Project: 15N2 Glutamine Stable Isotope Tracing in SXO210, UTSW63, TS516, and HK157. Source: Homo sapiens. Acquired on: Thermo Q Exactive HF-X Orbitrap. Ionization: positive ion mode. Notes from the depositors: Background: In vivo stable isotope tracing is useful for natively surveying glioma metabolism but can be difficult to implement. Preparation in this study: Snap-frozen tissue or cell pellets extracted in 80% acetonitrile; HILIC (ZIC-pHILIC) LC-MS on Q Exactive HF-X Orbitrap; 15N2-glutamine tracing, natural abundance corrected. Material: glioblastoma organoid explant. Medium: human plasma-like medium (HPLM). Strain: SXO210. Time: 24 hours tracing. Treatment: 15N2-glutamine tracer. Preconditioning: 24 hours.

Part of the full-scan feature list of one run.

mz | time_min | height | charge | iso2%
88.076 | 7.97 | 4.4e7 | 1 | -
107.089 | 7.97 | 2.0e7 | 1 | -
130.050 | 7.97 | 7.6e6 | 1 | -
84.044 | 7.97 | 2.5e6 | - | -
232.128 | 7.97 | 2.0e6 | 1 | -
313.982 | 7.97 | 1.2e6 | - | -
106.086 | 7.99 | 3.8e8 | 1 | -
149.070 | 7.99 | 1.5e6 | - | -
131.046 | 7.99 | 1.0e6 | - | -
106.086 | 8.03 | 2.6e8 | 1 | -
88.076 | 8.03 | 2.4e7 | - | -
88.076 | 8.07 | 1.9e7 | - | -
90.091 | 8.07 | 1.4e6 | - | -
122.081 | 8.09 | 1.9e7 | - | -
88.076 | 8.09 | 1.9e7 | - | -
83.060 | 8.09 | 4.0e6 | - | -
184.063 | 8.09 | 1.4e6 | - | -
171.149 | 8.10 | 1.8e6 | - | -
181.028 | 8.12 | 7.9e5 | - | -
76.039 | 8.14 | 5.6e6 | - | -
133.060 | 8.14 | 1.4e6 | - | -
122.081 | 8.16 | 2.4e7 | - | -
95.060 | 8.16 | 4.3e6 | - | -
106.086 | 8.20 | 7.5e7 | - | -
76.039 | 8.20 | 1.5e7 | 1 | -
118.061 | 8.20 | 1.7e6 | - | -
90.091 | 8.22 | 8.5e6 | - | -
122.081 | 8.24 | 2.7e7 | - | -
104.070 | 8.24 | 2.3e6 | - | -
144.982 | 8.26 | 4.3e6 | 1 | 34
74.096 | 8.26 | 1.7e6 | 1 | -
76.039 | 8.28 | 1.2e7 | - | -
106.050 | 8.31 | 2.1e6 | - | -
90.091 | 8.33 | 1.6e7 | - | -
118.122 | 8.33 | 1.1e6 | - | -
83.060 | 8.35 | 4.0e6 | - | -
181.028 | 8.35 | 9.9e5 | - | -
171.112 | 8.35 | 8.5e5 | - | -
118.086 | 8.37 | 9.5e6 | - | -
144.982 | 8.37 | 4.4e6 | - | -
150.112 | 8.37 | 4.2e6 | - | -
95.060 | 8.37 | 3.9e6 | - | -
184.073 | 8.37 | 2.5e6 | 1 | -
112.087 | 8.37 | 2.1e6 | - | -
104.070 | 8.37 | 2.0e6 | - | -
149.023 | 8.37 | 1.1e6 | - | -
159.076 | 8.37 | 8.3e5 | 1 | -
90.091 | 8.39 | 2.0e7 | 1 | -
176.103 | 8.39 | 2.2e6 | 1 | -
122.081 | 8.43 | 2.1e7 | - | -
118.086 | 8.43 | 8.3e6 | - | -
83.060 | 8.43 | 3.8e6 | - | -
74.096 | 8.45 | 1.9e6 | - | -
126.102 | 8.45 | 9.5e5 | - | -
122.081 | 8.47 | 2.3e7 | - | -
90.091 | 8.47 | 1.9e7 | 1 | -
84.044 | 8.47 | 1.1e6 | 1 | -
148.060 | 8.49 | 7.4e6 | 1 | -
90.091 | 8.51 | 2.1e7 | - | -
146.980 | 8.54 | 1.2e6 | - | -
162.076 | 8.56 | 1.3e6 | 1 | -
90.091 | 8.58 | 1.4e7 | - | -
83.060 | 8.58 | 3.6e6 | - | -
88.076 | 8.62 | 3.9e6 | - | -
83.060 | 8.68 | 3.7e6 | - | -
106.086 | 8.68 | 3.6e6 | - | -
90.091 | 8.72 | 8.6e6 | - | -
331.044 | 8.72 | 2.7e6 | 1 | -
106.086 | 8.74 | 3.4e6 | - | -
144.982 | 8.74 | 3.3e6 | - | -
315.079 | 8.74 | 1.2e6 | 1 | -
95.060 | 8.76 | 3.2e6 | - | -
122.081 | 8.79 | 1.8e7 | - | -
149.023 | 8.79 | 2.0e6 | - | -
146.980 | 8.79 | 1.1e6 | - | -
83.060 | 8.81 | 3.8e6 | - | -
118.122 | 8.81 | 8.1e5 | - | -
210.997 | 8.85 | 8.5e5 | - | -
118.086 | 8.87 | 7.0e6 | - | -
74.096 | 8.87 | 1.7e6 | - | -
181.028 | 8.89 | 8.2e5 | - | -
88.076 | 8.95 | 3.5e6 | - | -
112.087 | 8.97 | 1.7e6 | - | -
118.086 | 9.01 | 7.1e6 | - | -
83.060 | 9.01 | 4.0e6 | - | -
88.076 | 9.01 | 3.4e6 | - | -
95.060 | 9.01 | 3.1e6 | - | -
106.086 | 9.08 | 2.1e6 | - | -
74.096 | 9.08 | 1.7e6 | - | -
88.076 | 9.10 | 3.5e6 | - | -
350.015 | 9.18 | 9.6e6 | 1 | 1
95.060 | 9.18 | 2.7e6 | - | -
371.996 | 9.18 | 1.4e6 | 1 | -
234.076 | 9.18 | 1.0e6 | - | -
118.086 | 9.24 | 7.5e6 | - | -
88.076 | 9.24 | 3.4e6 | - | -
104.070 | 9.24 | 1.4e6 | - | -
171.112 | 9.24 | 7.8e5 | - | -
118.086 | 9.33 | 6.3e6 | - | -
122.081 | 9.37 | 1.6e7 | - | -
150.112 | 9.37 | 3.8e6 | - | -
88.076 | 9.37 | 3.5e6 | - | -
104.070 | 9.37 | 1.5e6 | - | -
149.023 | 9.37 | 1.1e6 | - | -
146.980 | 9.37 | 1.1e6 | - | -
95.060 | 9.41 | 3.1e6 | - | -
122.081 | 9.43 | 1.5e7 | - | -
118.086 | 9.45 | 8.4e6 | - | -
95.060 | 9.45 | 3.6e6 | - | -
88.076 | 9.45 | 3.5e6 | - | -
90.091 | 9.49 | 9.0e5 | - | -
106.086 | 9.51 | 1.6e6 | - | -
150.112 | 9.62 | 4.3e6 | - | -
83.060 | 9.62 | 4.0e6 | - | -
95.060 | 9.62 | 3.6e6 | - | -
88.076 | 9.62 | 3.5e6 | - | -
74.096 | 9.62 | 2.1e6 | - | -
171.149 | 9.66 | 2.5e6 | - | -
95.060 | 9.72 | 3.2e6 | - | -
83.060 | 9.74 | 3.4e6 | - | -
122.081 | 9.82 | 1.5e7 | - | -
88.076 | 9.82 | 3.7e6 | - | -
112.087 | 9.82 | 2.3e6 | - | -
74.096 | 9.82 | 2.2e6 | - | -
90.091 | 9.82 | 9.5e5 | - | -
171.112 | 9.82 | 8.0e5 | - | -
95.060 | 9.86 | 3.3e6 | - | -
104.070 | 9.93 | 1.3e6 | - | -
95.060 | 9.99 | 3.4e6 | - | -
83.060 | 9.99 | 3.3e6 | - | -
118.086 | 10.01 | 7.4e6 | - | -
74.096 | 10.01 | 1.9e6 | - | -
122.081 | 10.11 | 1.3e7 | - | -
88.076 | 10.13 | 3.3e6 | - | -
118.086 | 10.15 | 7.0e6 | - | -
122.081 | 10.21 | 1.2e7 | - | -
118.086 | 10.21 | 7.9e6 | - | -
83.060 | 10.21 | 3.5e6 | - | -
95.060 | 10.21 | 3.4e6 | - | -
144.982 | 10.21 | 2.8e6 | - | -
90.091 | 10.21 | 8.3e5 | - | -
146.980 | 10.23 | 8.6e5 | 1 | -
122.081 | 10.25 | 1.1e7 | - | -
74.096 | 10.28 | 2.1e6 | - | -
95.060 | 10.32 | 2.9e6 | - | -
74.096 | 10.34 | 1.9e6 | - | -
146.980 | 10.34 | 8.2e5 | - | -
88.076 | 10.36 | 3.4e6 | - | -
112.087 | 10.36 | 2.4e6 | - | -
122.081 | 10.40 | 1.0e7 | - | -
122.081 | 10.46 | 1.2e7 | - | -
144.982 | 10.46 | 2.8e6 | - | -
146.980 | 10.46 | 8.8e5 | - | -
118.086 | 10.48 | 8.4e6 | - | -
150.112 | 10.48 | 4.1e6 | - | -
88.076 | 10.48 | 3.1e6 | - | -
122.081 | 10.54 | 1.3e7 | - | -
88.076 | 10.54 | 3.2e6 | - | -
144.982 | 10.54 | 2.7e6 | - | -
74.096 | 10.54 | 1.9e6 | - | -
118.122 | 10.54 | 1.1e6 | - | -
90.091 | 10.54 | 9.9e5 | - | -
95.060 | 10.56 | 2.7e6 | - | -
118.086 | 10.58 | 4.1e6 | - | -
95.060 | 10.62 | 3.8e6 | - | -
90.091 | 10.62 | 8.7e5 | - | -
315.079 | 10.63 | 3.2e6 | 1 | -
293.097 | 10.63 | 1.4e6 | 1 | -
104.070 | 10.63 | 1.2e6 | - | -
88.076 | 10.69 | 3.1e6 | - | -
95.060 | 10.71 | 3.5e6 | - | -
83.060 | 10.71 | 3.4e6 | - | -
146.980 | 10.73 | 1.0e6 | - | -
95.060 | 10.75 | 5.1e6 | - | -
88.076 | 10.75 | 4.2e6 | - | -
83.060 | 10.75 | 3.6e6 | - | -
74.096 | 10.75 | 2.2e6 | - | -
118.122 | 10.75 | 1.5e6 | - | -
137.071 | 10.75 | 1.2e6 | 1 | -
171.112 | 10.75 | 1.0e6 | - | -
118.086 | 10.77 | 1.1e7 | - | -
83.060 | 10.81 | 3.1e6 | - | -
88.076 | 10.83 | 3.2e6 | - | -
74.096 | 10.83 | 1.9e6 | - | -
144.982 | 10.85 | 2.5e6 | - | -
90.091 | 10.85 | 9.2e5 | 1 | -
146.980 | 10.85 | 7.7e5 | - | -
88.076 | 10.91 | 2.8e6 | - | -
83.060 | 10.91 | 2.7e6 | - | -
83.060 | 10.93 | 2.2e6 | - | -
74.096 | 10.93 | 1.9e6 | - | -
88.076 | 10.98 | 2.9e6 | - | -
83.060 | 11.02 | 2.7e6 | - | -
112.087 | 11.02 | 1.9e6 | - | -
104.070 | 11.02 | 8.6e5 | - | -
118.086 | 11.06 | 6.1e6 | - | -
445.118 | 11.10 | 9.1e5 | - | -
122.081 | 11.16 | 1.1e7 | - | -
95.060 | 11.18 | 3.8e6 | - | -
88.076 | 11.18 | 3.5e6 | - | -
